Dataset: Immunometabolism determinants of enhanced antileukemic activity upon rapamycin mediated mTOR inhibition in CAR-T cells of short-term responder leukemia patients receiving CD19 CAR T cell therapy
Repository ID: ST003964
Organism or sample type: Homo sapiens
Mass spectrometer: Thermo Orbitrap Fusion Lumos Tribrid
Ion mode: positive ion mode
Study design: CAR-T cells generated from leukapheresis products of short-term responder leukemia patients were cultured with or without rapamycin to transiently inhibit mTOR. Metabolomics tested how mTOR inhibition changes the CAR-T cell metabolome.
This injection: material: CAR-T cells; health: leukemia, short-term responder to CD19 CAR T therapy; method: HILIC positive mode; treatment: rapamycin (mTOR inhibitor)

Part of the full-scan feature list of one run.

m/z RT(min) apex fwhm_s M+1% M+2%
87.0553 9.63 1.7e5 16 - -
471.0441 9.63 1.3e5 10 - -
132.0525 9.64 1.3e6 5 12 -
336.0491 9.64 4.5e5 7 - -
521.2238 9.64 3.7e5 7 33 -
395.1954 9.64 2.9e5 9 - -
120.0764 9.64 2.7e5 7 - -
285.0261 9.64 2.2e5 5 - -
555.1741 9.64 2.1e5 6 26 43
454.1605 9.64 1.7e5 6 - -
106.0732 9.64 1.5e5 7 - -
399.1178 9.64 1.4e5 9 - -
536.1981 9.64 1.2e5 6 - -
537.2012 9.65 1.3e6 7 33 6
389.0917 9.65 6.6e5 8 19 42
191.0897 9.65 2.9e5 6 - -
559.1829 9.65 2.7e5 9 22 -
431.1401 9.65 2.3e5 8 - -
288.2535 9.65 2.1e5 20 - -
91.0542 9.65 1.9e5 8 - -
310.9791 9.65 1.8e5 8 - -
266.0806 9.65 1.5e5 10 - -
142.0975 9.65 1.2e5 19 - -
211.0536 9.65 9.3e5 10 12 -
105.0609 9.65 6.8e5 7 - -
145.0842 9.65 5.4e5 7 16 -
411.0738 9.65 4.4e5 9 25 -
103.0542 9.65 2.4e5 7 - -
408.1797 9.65 1.8e5 20 - -
422.1959 9.65 1.8e5 8 - -
394.1026 9.65 1.8e5 6 - -
131.0815 9.65 1.4e5 6 - -
722.5095 9.65 1.3e5 10 - -
186.9931 9.65 1.3e5 14 - -
132.1017 9.66 7.2e5 3 - -
122.0811 9.66 6.9e5 15 - -
89.0345 9.66 5.4e5 13 - -
167.0750 9.66 3.0e5 6 - -
167.1055 9.66 2.9e5 6 - -
92.0369 9.66 2.7e5 59 - -
